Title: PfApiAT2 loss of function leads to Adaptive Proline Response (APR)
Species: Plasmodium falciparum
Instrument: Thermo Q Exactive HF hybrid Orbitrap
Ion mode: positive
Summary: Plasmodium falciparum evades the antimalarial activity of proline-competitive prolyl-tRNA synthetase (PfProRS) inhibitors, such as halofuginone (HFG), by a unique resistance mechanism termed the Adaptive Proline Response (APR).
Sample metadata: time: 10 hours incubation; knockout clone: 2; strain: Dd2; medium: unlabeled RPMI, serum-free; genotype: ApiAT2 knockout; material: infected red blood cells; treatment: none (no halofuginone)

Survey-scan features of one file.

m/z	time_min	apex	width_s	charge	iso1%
468.344	8.09	3.9e5	5	-	-
761.264	8.09	3.7e5	4	-	-
469.196	8.09	1.1e6	3	1	36
130.081	8.09	9.9e5	2	-	-
483.212	8.09	9.1e5	2	1	25
87.055	8.09	7.1e5	5	-	-
797.221	8.09	4.2e5	2	-	-
781.247	8.09	3.7e5	3	-	-
539.140	8.09	3.6e5	2	-	-
521.168	8.10	3.1e6	2	1	20
134.117	8.10	2.2e6	3	-	-
130.080	8.10	1.3e6	4	-	-
116.035	8.10	9.8e5	9	-	-
130.079	8.10	5.3e5	2	-	-
272.160	8.10	4.8e5	3	-	-
559.124	8.10	1.4e6	1	1	22
543.151	8.10	1.4e6	2	1	35
575.098	8.10	6.1e5	2	-	-
214.080	8.10	4.0e5	17	-	-
232.129	8.10	3.0e5	3	-	-
381.116	8.11	3.8e5	3	-	-
214.100	8.11	3.3e5	3	-	-
434.130	8.12	1.0e6	2	1	16
450.104	8.12	5.3e5	2	-	-
177.025	8.12	6.9e5	3	-	-
192.999	8.12	5.3e5	2	-	-
168.042	8.13	2.7e6	2	1	8
155.042	8.13	1.3e6	4	-	-
171.016	8.13	1.2e6	2	-	-
325.110	8.13	1.0e6	2	1	20
303.129	8.13	9.2e5	2	1	23
341.084	8.13	7.2e5	2	-	-
454.190	8.13	5.8e5	2	-	-
159.030	8.13	5.6e5	37	-	-
432.207	8.13	4.7e5	2	-	-
476.171	8.13	4.4e5	1	-	-
102.092	8.13	3.2e5	31	-	-
205.998	8.13	9.9e5	2	-	-
343.161	8.13	9.2e5	4	-	-
70.065	8.13	8.5e5	1	-	-
281.147	8.13	5.7e5	2	-	-
269.053	8.13	1.4e6	3	1	13
275.061	8.13	1.4e6	3	1	11
291.035	8.13	7.9e5	3	1	14
232.154	8.13	5.2e5	3	-	-
426.122	8.13	4.9e5	2	1	24
356.363	8.14	4.5e5	5	1	35
440.137	8.14	3.0e5	3	-	-
88.039	8.14	1.1e6	10	-	-
302.134	8.15	1.0e6	3	-	-
84.044	8.15	3.5e5	1	-	-
284.100	8.15	7.7e5	3	1	10
246.144	8.15	6.0e5	3	1	16
177.087	8.15	3.3e5	4	-	-
289.077	8.16	1.1e6	5	-	-
483.212	8.16	5.9e5	2	1	16
230.113	8.16	4.1e5	3	-	-
268.126	8.16	3.0e5	3	-	-
130.159	8.17	2.6e6	5	-	-
305.051	8.17	8.1e5	4	-	-
152.032	8.17	6.5e5	2	-	-
214.079	8.17	3.6e5	8	-	-
186.213	8.17	2.7e5	3	-	-
90.977	8.17	2.8e5	10	-	-
316.150	8.18	1.2e6	3	1	16
268.069	8.18	1.1e6	3	1	8
151.048	8.18	8.2e5	5	1	12
187.030	8.18	4.1e5	5	-	-
246.110	8.18	4.0e5	3	-	-
146.165	8.18	3.5e5	4	-	-
186.036	8.18	2.9e5	5	-	-
214.081	8.18	2.9e5	3	-	-
297.155	8.18	2.8e5	3	-	-
167.022	8.18	4.7e5	5	-	-
214.100	8.18	4.0e5	7	-	-
188.228	8.18	3.4e5	7	-	-
84.044	8.19	6.6e5	3	-	-
144.982	8.19	5.3e5	9	-	-
207.014	8.19	5.3e5	5	-	-
101.071	8.19	3.9e5	5	-	-
205.082	8.20	2.3e6	5	1	9
187.071	8.20	4.7e5	4	-	-
75.100	8.20	5.8e5	7	-	-
131.162	8.20	2.8e5	5	-	-
191.040	8.21	9.4e5	6	-	-
335.313	8.21	1.3e6	20	-	-
227.064	8.21	6.8e5	3	-	-
354.169	8.21	6.5e5	7	-	-
285.334	8.21	2.9e5	17	-	-
70.062	8.22	2.7e5	6	-	-
332.075	8.23	4.7e5	7	-	-
70.063	8.23	4.4e5	2	-	-
236.071	8.23	5.0e5	12	-	-
258.011	8.24	6.2e5	4	-	-
384.143	8.24	3.1e5	3	-	-
313.053	8.25	2.6e6	3	-	-
154.026	8.25	2.4e6	5	-	-
142.948	8.25	1.5e6	6	-	-
450.098	8.25	7.8e5	2	-	-
315.053	8.25	7.7e5	2	-	-
